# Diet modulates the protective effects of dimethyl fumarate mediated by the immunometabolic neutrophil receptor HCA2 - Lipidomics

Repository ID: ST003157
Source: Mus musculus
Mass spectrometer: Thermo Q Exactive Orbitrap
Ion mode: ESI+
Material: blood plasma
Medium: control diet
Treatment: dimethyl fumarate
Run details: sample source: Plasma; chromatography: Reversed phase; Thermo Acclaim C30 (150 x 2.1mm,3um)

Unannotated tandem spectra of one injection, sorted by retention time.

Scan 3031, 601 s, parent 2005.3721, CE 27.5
607.3923 [100]
551.3301 [91]
663.4556 [70]
495.2680 [65]
608.3987 [18]
664.4649 [13]
552.3365 [13]
496.2719 [10]
439.2066 [8]

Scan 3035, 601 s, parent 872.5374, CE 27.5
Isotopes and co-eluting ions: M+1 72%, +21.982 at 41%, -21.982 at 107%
222.0149 [100]
91.9509 [85]
621.4848 [35]
146.9821 [27]
120.9662 [18]
86.0965 [17]
802.8370 [13]
364.0641 [11]
462.5642 [11]
209.1645 [10]
434.4711 [10]
142.8692 [10]

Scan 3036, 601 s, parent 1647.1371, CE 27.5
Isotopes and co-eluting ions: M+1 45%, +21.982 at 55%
184.0738 [100]
807.5844 [32]
886.8663 [32]
841.7056 [29]
146.9815 [26]
382.8527 [26]
203.8740 [22]
228.6808 [20]
197.4679 [19]
200.1594 [18]
141.7041 [18]
118.4868 [16]
118.7052 [15]
129.4284 [15]

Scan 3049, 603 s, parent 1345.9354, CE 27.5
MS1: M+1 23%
552.3335 [100]
496.2704 [85]
608.3960 [85]
609.3982 [68]
553.3369 [64]
495.2659 [61]
551.3301 [60]
607.3942 [47]
664.4587 [40]
497.2729 [35]
665.4630 [35]
663.4565 [22]
610.4023 [21]
554.3368 [17]
666.4632 [11]
440.2067 [8]
498.2720 [6]
441.2106 [5]
439.2032 [4]
725.6815 [4]
951.4260 [4]

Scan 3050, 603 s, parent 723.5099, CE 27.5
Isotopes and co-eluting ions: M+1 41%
495.2673 [100]
551.3301 [79]
607.3927 [35]
439.2043 [17]
663.4553 [7]
55.0290 [6]

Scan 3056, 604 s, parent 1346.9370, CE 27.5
685.4363 [100]
552.3337 [60]
609.4000 [55]
496.2676 [47]
553.3326 [43]
497.2729 [43]
495.2668 [33]
551.3291 [30]
608.3987 [27]
610.4062 [22]
666.4659 [21]
665.4573 [21]
607.3924 [17]
554.3371 [16]
1184.9061 [16]
604.1534 [13]
401.3442 [13]
1223.0352 [13]
156.9397 [12]
113.9842 [12]
455.9840 [12]
183.7839 [11]

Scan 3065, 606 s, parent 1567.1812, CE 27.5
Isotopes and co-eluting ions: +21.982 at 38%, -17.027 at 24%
184.0739 [100]
611.5019 [20]
146.9824 [18]
735.4927 [11]
794.5740 [10]
612.5027 [10]
795.5815 [8]
736.5015 [6]
589.5225 [6]
590.5260 [5]
198.0889 [5]
185.0771 [4]

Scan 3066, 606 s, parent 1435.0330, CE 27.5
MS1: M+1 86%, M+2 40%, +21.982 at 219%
184.0739 [100]

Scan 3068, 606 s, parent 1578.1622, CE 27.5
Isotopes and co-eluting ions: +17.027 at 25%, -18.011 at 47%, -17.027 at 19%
184.0740 [100]
146.9816 [18]
611.5034 [16]
623.5024 [15]
735.5007 [12]
794.5746 [10]
747.4935 [8]
589.5266 [7]
1060.5765 [6]
324.0148 [5]
350.8969 [5]
460.0450 [4]

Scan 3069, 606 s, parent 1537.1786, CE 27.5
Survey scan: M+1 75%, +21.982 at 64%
184.0739 [100]
146.9823 [8]
185.0778 [6]

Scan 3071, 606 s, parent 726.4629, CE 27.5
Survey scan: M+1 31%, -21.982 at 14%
685.4379 [100]

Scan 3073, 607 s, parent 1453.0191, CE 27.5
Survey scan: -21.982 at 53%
731.5016 [100]
607.5085 [48]
146.9821 [31]
790.5677 [22]
585.5250 [13]
808.5734 [11]
761.1619 [9]
181.2158 [8]
125.8985 [7]

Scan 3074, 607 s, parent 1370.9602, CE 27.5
551.3322 [100]
607.3928 [83]
552.3365 [75]
495.2666 [72]
608.3989 [66]
496.2710 [50]
664.4531 [40]
663.4567 [39]
216.2464 [18]
618.2499 [17]
621.9923 [16]
471.2041 [14]
146.9830 [14]
218.0239 [13]
148.0181 [12]
138.0557 [12]

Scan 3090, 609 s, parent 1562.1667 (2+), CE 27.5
731.5035 [100]
794.5807 [78]
611.5022 [59]
790.5736 [55]
735.5009 [47]
768.5908 [34]
607.5132 [32]
757.5198 [20]
736.5063 [18]
589.5198 [17]
2634.7363 [12]
905.6574 [11]
956.4585 [10]
542.7483 [10]
817.8275 [10]
553.6375 [10]
405.1533 [9]

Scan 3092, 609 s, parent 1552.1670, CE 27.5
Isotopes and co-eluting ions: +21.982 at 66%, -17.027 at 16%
184.0739 [100]
146.9818 [9]
611.5013 [7]
735.4935 [4]

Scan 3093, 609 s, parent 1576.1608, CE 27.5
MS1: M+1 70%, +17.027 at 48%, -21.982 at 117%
184.0742 [100]
146.9818 [42]
611.5053 [30]
731.5096 [26]
736.4962 [18]
757.5172 [17]
735.4807 [16]
607.5095 [14]
675.2968 [14]
758.5233 [13]
428.8593 [11]
319.8330 [11]
236.5164 [8]
178.2426 [8]
295.2756 [8]
142.4656 [8]
175.9280 [7]
212.7355 [7]
139.9405 [7]
138.1124 [6]

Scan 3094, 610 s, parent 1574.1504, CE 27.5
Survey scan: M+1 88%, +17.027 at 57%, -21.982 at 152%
184.0743 [100]
146.9817 [61]
623.4993 [34]
757.5217 [28]
611.5006 [25]
731.4999 [25]
1537.7344 [22]
884.5461 [21]
649.5156 [21]
732.5001 [20]
614.0670 [20]
423.7867 [18]
278.3359 [17]
176.8277 [16]
343.9084 [16]
185.8385 [15]
226.9821 [14]
144.7628 [13]
163.4147 [12]
141.3392 [12]
150.5808 [12]
146.9919 [11]

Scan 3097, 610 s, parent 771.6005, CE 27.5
184.0740 [100]
185.0776 [26]
186.0784 [19]
86.0967 [5]

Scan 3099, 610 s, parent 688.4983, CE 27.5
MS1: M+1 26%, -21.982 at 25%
688.5085 [100]
184.0741 [69]
91.9535 [36]
105.0240 [17]
139.0855 [16]
64.0887 [15]
248.8670 [15]
59.9260 [12]

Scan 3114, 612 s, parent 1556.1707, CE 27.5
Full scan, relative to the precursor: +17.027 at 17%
184.0739 [100]
146.9822 [4]

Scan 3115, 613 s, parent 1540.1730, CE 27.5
184.0740 [100]
146.9821 [5]
185.0775 [5]

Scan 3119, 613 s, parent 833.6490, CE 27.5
184.0740 [100]
146.9822 [78]
650.5224 [61]
86.0967 [35]
628.5410 [14]
774.5158 [10]
649.5206 [7]
91.9524 [5]
87.1001 [4]

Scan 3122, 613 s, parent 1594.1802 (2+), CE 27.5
611.5040 [100]
2098.3542 [72]
781.6315 [72]
810.6102 [71]
1252.9939 [67]
453.2423 [52]
331.8794 [49]
341.1059 [48]
218.0159 [46]

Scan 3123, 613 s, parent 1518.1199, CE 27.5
184.0740 [100]
611.5024 [15]
146.9826 [11]
953.9964 [9]
1052.2643 [8]
653.5393 [7]
233.6541 [7]
953.4278 [7]
312.8539 [7]
218.2613 [7]
299.0942 [6]
134.5728 [6]
599.5687 [6]
139.5043 [6]
169.5466 [6]
228.2578 [6]
215.1164 [6]
163.4523 [6]
296.9392 [6]
195.9769 [5]

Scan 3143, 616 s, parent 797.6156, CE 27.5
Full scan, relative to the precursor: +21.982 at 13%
184.0739 [100]
185.0775 [22]
186.0783 [11]
86.0966 [5]

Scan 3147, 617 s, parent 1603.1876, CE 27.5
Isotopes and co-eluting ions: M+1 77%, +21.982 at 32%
184.0739 [100]
185.0773 [4]

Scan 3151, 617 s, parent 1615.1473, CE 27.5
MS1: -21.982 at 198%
184.0733 [100]
673.5230 [72]
146.9820 [61]
674.5271 [55]
797.5120 [32]
1092.8425 [23]
926.0875 [22]
562.0506 [21]
451.9853 [19]
425.7726 [19]
241.4278 [17]
260.8456 [16]
184.0609 [15]
180.9247 [12]
133.2575 [10]

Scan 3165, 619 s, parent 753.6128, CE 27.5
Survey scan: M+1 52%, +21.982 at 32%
184.0740 [100]
570.5234 [8]
86.0967 [6]

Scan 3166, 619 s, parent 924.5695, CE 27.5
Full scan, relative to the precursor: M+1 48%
673.5187 [100]
146.9822 [38]
797.5113 [30]
86.0967 [22]
856.5857 [13]
651.5363 [12]
91.9515 [10]

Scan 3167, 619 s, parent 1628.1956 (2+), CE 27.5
673.5186 [100]
794.5950 [63]
797.5161 [56]
856.5859 [55]
834.5978 [36]
611.5010 [26]
735.4973 [19]
694.5150 [11]
651.5383 [10]
675.5278 [9]
3082.0771 [9]
798.5173 [8]
570.5269 [8]
857.5900 [8]
1495.9211 [8]
1693.4912 [7]
589.5213 [7]
738.1543 [7]
303.4010 [5]

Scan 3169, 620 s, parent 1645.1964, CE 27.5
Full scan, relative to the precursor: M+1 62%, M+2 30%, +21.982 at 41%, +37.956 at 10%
184.0740 [100]
673.5230 [6]
185.0774 [5]

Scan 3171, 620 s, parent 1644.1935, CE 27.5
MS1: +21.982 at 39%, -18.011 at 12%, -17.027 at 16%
184.0739 [100]
673.5204 [4]

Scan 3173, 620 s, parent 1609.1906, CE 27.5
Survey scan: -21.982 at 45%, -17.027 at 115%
184.0739 [100]
673.5172 [14]
185.0770 [11]
146.9816 [8]
674.5197 [7]

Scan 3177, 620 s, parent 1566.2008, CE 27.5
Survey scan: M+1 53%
184.0740 [100]
185.0778 [4]

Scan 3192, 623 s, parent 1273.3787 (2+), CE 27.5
673.5190 [100]
797.5114 [46]
856.5850 [37]
674.5214 [30]
798.5148 [13]
857.5909 [12]
651.5353 [9]

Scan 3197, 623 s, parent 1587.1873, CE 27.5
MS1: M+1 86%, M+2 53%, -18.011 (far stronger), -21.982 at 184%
184.0740 [100]
694.5162 [50]
570.5262 [46]
673.5209 [45]
797.5122 [18]
753.5935 [17]
146.9818 [12]
507.0169 [9]
765.0546 [7]
759.5369 [6]
254.3903 [5]
185.0767 [5]
249.8761 [5]
196.4305 [5]
245.8844 [5]
210.4176 [4]

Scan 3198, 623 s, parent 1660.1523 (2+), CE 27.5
673.5201 [100]
856.5861 [61]
797.5095 [57]
674.5259 [57]
798.5093 [50]
857.5883 [39]
757.5524 [23]
834.5970 [19]
2303.8801 [16]
703.1876 [12]
758.0457 [12]
550.3375 [11]
305.0100 [10]
306.9341 [9]
264.6394 [9]
237.1771 [8]

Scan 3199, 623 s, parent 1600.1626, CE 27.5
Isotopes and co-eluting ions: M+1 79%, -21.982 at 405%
673.5178 [100]
184.0748 [62]
707.5027 [48]
797.5142 [36]
146.9821 [31]
643.4152 [18]
292.9855 [14]
146.3480 [9]
172.1398 [9]
135.1300 [8]

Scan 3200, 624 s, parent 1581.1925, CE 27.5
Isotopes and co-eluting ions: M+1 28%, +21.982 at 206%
184.0739 [100]
185.0769 [11]
1326.2373 [5]
674.5272 [5]
551.5108 [5]
673.5146 [5]
766.3776 [4]
1191.0944 [4]

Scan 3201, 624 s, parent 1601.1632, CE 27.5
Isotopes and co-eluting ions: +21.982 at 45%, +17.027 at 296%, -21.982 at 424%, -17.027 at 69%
673.5203 [100]
146.9817 [77]
184.0739 [59]
707.4993 [54]
674.5226 [47]
708.5082 [41]
797.5103 [31]
857.5852 [24]
1506.2599 [22]
766.5565 [22]
512.8907 [21]
748.2271 [21]
230.3807 [17]
198.0894 [17]
238.3452 [15]
294.8187 [15]
167.1780 [14]
123.4861 [11]
132.2579 [10]

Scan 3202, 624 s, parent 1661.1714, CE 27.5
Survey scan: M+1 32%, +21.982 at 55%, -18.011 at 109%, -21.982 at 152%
184.0739 [100]
673.5255 [23]
674.5280 [18]
797.5142 [8]
146.9820 [7]
798.5142 [6]
675.5261 [6]
856.5953 [6]
1609.6523 [6]
1238.5216 [5]
185.0772 [5]
695.2769 [4]

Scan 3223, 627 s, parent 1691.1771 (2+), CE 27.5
673.5186 [100]
797.5108 [58]
674.5219 [55]
856.5859 [51]
857.5891 [36]
798.5158 [32]
651.5389 [9]
652.5424 [6]

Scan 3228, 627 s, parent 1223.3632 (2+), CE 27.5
673.5196 [100]
797.5120 [48]
856.5831 [34]
674.5208 [31]
697.4803 [24]
756.5533 [21]
798.5257 [18]
573.4835 [17]
857.5905 [16]
551.5071 [11]
651.5365 [10]
757.5533 [8]
698.4802 [8]
1370.8323 [6]
574.4917 [5]
779.3336 [4]
849.0473 [4]
619.9614 [4]
404.9344 [4]

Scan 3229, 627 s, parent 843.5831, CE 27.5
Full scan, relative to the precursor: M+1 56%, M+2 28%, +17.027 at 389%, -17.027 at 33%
91.9536 [100]
91.9474 [28]
146.9826 [28]
472.1414 [20]
358.0904 [18]
495.8726 [18]
121.9394 [18]
182.9449 [16]
95.0868 [15]

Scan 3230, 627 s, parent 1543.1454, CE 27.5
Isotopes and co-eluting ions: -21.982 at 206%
184.0739 [100]
146.9823 [96]
599.5027 [77]
600.5074 [48]
723.4959 [44]
782.5695 [39]
783.5750 [36]
724.4923 [34]
577.5210 [20]
578.5225 [16]
198.0891 [7]
185.0771 [7]
608.9410 [5]
432.5957 [5]
423.5220 [4]
114.0258 [4]
143.9629 [4]

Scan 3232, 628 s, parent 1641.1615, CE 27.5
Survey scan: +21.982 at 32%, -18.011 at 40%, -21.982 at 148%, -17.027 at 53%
673.5203 [100]
674.5219 [44]
146.9823 [43]
797.5228 [41]
856.5872 [36]
184.0735 [31]
798.5162 [17]
697.4849 [14]
198.0890 [13]
756.5655 [10]
413.1894 [9]
389.8342 [9]
223.6472 [8]
146.9911 [7]
193.5065 [7]
133.5005 [6]
149.8369 [6]
144.1610 [5]
133.5277 [5]

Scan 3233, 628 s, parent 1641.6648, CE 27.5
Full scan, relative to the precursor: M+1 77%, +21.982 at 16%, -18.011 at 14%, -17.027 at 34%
673.5170 [100]
146.9822 [55]
674.5207 [50]
184.0742 [45]
797.5134 [37]
798.5167 [22]
856.5886 [19]
756.5541 [17]
599.5026 [16]
573.4896 [14]
857.5912 [14]
198.0893 [12]
651.5259 [12]
1121.9951 [11]
1143.9875 [11]
431.9015 [9]
281.9857 [8]
177.7549 [8]
225.5364 [7]
196.9150 [7]
226.1765 [7]
160.0033 [7]

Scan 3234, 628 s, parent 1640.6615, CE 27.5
673.5185 [100]
184.0742 [38]
146.9817 [34]
797.5152 [32]
674.5220 [25]
856.5823 [20]
573.4865 [17]
198.0893 [16]
798.5125 [15]
756.5500 [11]
790.8145 [10]
485.7816 [10]
682.8748 [10]
372.4513 [9]
508.0583 [9]
497.3253 [8]
298.3371 [7]
200.9548 [7]
232.8338 [6]
125.4594 [5]

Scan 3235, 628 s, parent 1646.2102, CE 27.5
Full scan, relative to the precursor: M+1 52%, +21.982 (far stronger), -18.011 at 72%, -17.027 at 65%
184.0738 [100]
673.5206 [8]
185.0766 [8]
146.9819 [7]

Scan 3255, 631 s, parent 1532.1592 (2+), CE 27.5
782.5697 [100]
599.5046 [75]
783.5708 [60]
723.4988 [53]
760.5856 [53]
600.5062 [32]
724.5048 [28]
772.5950 [22]
1532.1575 [21]
577.5225 [20]
504.3486 [17]
761.5947 [16]
771.6176 [16]
2871.4954 [11]
1524.0696 [11]
949.9409 [11]
2119.4414 [11]
601.5150 [11]
578.5276 [10]
953.1248 [10]
511.3947 [8]
522.9095 [8]

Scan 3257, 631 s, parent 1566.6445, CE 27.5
184.0739 [100]
146.9822 [71]
599.5035 [62]
673.5229 [47]
723.4956 [35]
782.5673 [34]
573.4886 [29]
577.5264 [21]
600.5064 [14]
756.5497 [14]
697.4792 [11]
856.5839 [11]
551.5080 [9]
797.5166 [9]
674.5200 [9]
198.0895 [9]
783.5750 [8]
773.5079 [7]
746.3488 [7]
540.7675 [6]
575.5150 [6]
294.7191 [5]

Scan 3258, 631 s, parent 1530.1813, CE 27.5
184.0738 [100]
146.9822 [38]
599.5019 [28]
782.5665 [15]
723.4952 [12]
600.5084 [10]
577.5204 [8]
783.5643 [7]
198.0897 [6]
573.4834 [6]
724.4935 [6]
551.5027 [4]

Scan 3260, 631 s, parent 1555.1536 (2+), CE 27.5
782.5693 [100]
599.5010 [85]
723.4979 [49]
783.5732 [47]
724.5005 [30]
600.5058 [23]
1892.0682 [21]
577.5161 [21]
756.5552 [20]
649.5252 [19]
927.1780 [18]
1444.1497 [16]
479.0055 [16]
545.4149 [14]
516.7056 [14]
299.7067 [12]

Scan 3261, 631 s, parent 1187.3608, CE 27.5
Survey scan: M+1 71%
146.9821 [100]
91.9522 [34]
86.0967 [32]
599.5016 [28]
577.5168 [21]
673.5147 [17]
649.5128 [15]
783.5829 [12]
674.5096 [12]
573.4879 [12]
723.4981 [12]
697.4698 [11]
365.8436 [10]
346.1626 [10]
276.2879 [9]
162.1341 [9]
499.4129 [8]
145.0356 [8]
139.1701 [8]

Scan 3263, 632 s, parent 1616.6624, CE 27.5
673.5192 [100]
599.5031 [54]
146.9821 [52]
797.5121 [37]
782.5683 [28]
723.4965 [26]
856.5858 [22]
577.5220 [19]
651.5358 [10]
674.5236 [10]
184.0734 [7]
198.0891 [6]
600.5046 [5]

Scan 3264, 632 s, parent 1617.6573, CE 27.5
673.5198 [100]
146.9821 [85]
674.5234 [74]
599.5020 [53]
798.5159 [29]
600.5056 [29]
797.5102 [26]
782.5723 [26]
723.4920 [25]
724.4939 [21]
577.5201 [21]
856.5875 [20]
857.5928 [19]
783.5701 [17]
578.5286 [14]
651.5377 [13]
184.0733 [13]
198.0894 [12]
652.5425 [11]
675.5334 [6]
966.7723 [5]
1035.0123 [5]

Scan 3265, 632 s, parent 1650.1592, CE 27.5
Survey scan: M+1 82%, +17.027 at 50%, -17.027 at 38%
184.0737 [100]
867.8624 [9]
146.9814 [9]
739.8865 [8]
308.1280 [7]
284.1183 [7]
356.6781 [7]

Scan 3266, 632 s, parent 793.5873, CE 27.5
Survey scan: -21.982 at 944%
184.0740 [100]
185.0778 [10]
86.0968 [8]
146.9824 [5]
91.9487 [5]
91.9545 [5]

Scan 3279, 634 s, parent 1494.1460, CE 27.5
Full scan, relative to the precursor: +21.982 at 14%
184.0740 [100]

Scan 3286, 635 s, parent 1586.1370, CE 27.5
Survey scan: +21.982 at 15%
184.0739 [100]
599.5034 [7]
146.9825 [5]

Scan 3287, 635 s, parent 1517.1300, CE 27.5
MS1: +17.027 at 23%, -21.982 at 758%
146.9822 [100]
184.0739 [59]
599.4993 [38]
573.4823 [35]
600.5063 [29]
723.4928 [26]
783.5757 [25]
697.4727 [24]
782.5628 [23]
574.4863 [21]
756.5459 [21]
757.5541 [20]
551.5029 [18]
698.4803 [17]
724.4929 [14]
577.5165 [13]
578.5229 [12]
552.5065 [11]
198.0892 [10]
650.4304 [7]
159.8992 [7]
271.4710 [7]

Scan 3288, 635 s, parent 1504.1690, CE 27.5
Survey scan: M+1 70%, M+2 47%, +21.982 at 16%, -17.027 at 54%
184.0739 [100]

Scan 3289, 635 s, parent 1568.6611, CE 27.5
184.0739 [100]
146.9822 [25]
599.5043 [20]
782.5662 [12]
723.4955 [12]
600.5065 [9]
625.5148 [7]
198.0899 [7]
577.5208 [6]
783.5781 [6]
749.5151 [5]
673.5230 [4]
808.5865 [4]
724.4971 [4]
